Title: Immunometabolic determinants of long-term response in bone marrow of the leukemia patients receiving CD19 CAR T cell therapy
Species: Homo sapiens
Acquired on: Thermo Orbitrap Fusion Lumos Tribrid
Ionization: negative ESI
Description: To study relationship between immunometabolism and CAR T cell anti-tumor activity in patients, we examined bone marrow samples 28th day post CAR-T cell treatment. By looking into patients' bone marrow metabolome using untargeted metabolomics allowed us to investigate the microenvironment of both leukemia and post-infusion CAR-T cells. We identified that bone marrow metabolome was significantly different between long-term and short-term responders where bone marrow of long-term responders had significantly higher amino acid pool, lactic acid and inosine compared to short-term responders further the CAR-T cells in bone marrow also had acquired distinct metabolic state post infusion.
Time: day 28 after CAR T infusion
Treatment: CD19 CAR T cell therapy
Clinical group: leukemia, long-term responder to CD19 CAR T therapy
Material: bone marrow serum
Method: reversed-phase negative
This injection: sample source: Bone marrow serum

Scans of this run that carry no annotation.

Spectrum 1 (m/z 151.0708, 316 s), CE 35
88.0665 (1.00); 106.0770 (0.73); 86.0509 (0.37); 151.0700 (0.10); 44.9978 (0.07)

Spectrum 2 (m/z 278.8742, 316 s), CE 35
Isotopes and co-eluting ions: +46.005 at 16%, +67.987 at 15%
194.8885 (1.00); 222.8835 (0.68); 207.1850 (0.17); 133.8271 (0.15); 103.8968 (0.14); 251.0823 (0.14); 46.0535 (0.14); 129.0047 (0.14); 82.0664 (0.14); 56.0442 (0.14); 94.0834 (0.13)

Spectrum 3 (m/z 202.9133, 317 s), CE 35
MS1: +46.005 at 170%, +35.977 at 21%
75.0048 (1.00); 44.9978 (0.73); 75.8816 (0.51); 58.8911 (0.47); 156.0318 (0.44); 84.0316 (0.43); 49.0489 (0.39)

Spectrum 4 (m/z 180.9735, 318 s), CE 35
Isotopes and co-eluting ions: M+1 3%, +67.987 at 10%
44.9977 (1.00); 92.9932 (0.40); 49.0035 (0.22); 92.9194 (0.18); 136.9828 (0.15); 68.9953 (0.05); 112.9850 (0.05)

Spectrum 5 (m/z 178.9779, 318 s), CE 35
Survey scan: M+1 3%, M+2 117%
44.9978 (1.00); 90.9976 (0.39); 47.0079 (0.24); 134.9873 (0.21)

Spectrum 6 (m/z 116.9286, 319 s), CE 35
99.9252 (1.00); 116.9279 (0.60); 73.0290 (0.13)

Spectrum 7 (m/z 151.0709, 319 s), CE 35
88.0665 (1.00); 106.0770 (0.73); 86.0508 (0.42); 151.0701 (0.11); 44.9978 (0.07)

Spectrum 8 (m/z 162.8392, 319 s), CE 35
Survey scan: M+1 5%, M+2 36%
118.9919 (1.00); 44.9977 (0.76); 162.8385 (0.49); 118.9179 (0.46); 134.9129 (0.38); 59.0135 (0.27); 153.9633 (0.21); 48.9873 (0.18); 67.0343 (0.18); 42.9321 (0.17); 65.9456 (0.16); 85.9356 (0.15); 86.9759 (0.15)

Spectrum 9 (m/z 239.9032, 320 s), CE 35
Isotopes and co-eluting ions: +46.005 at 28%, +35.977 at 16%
167.9177 (1.00); 144.1592 (0.88); 105.0365 (0.88); 149.9074 (0.86); 51.0272 (0.76); 87.8773 (0.74); 75.0430 (0.71)

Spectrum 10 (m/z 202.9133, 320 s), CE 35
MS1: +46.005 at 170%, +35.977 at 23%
75.0048 (1.00); 44.9978 (0.83); 134.9941 (0.75); 122.1098 (0.72); 64.8829 (0.70); 54.9865 (0.64)

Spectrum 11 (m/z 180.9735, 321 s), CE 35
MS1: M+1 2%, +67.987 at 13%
44.9977 (1.00); 92.9932 (0.38); 92.9194 (0.25); 49.0035 (0.23); 136.9828 (0.20); 68.9953 (0.06)

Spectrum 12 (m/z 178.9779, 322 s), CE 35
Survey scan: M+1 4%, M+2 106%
44.9977 (1.00); 90.9976 (0.45); 47.0078 (0.25); 134.9873 (0.21); 92.9954 (0.05); 94.9926 (0.05); 84.9901 (0.05)
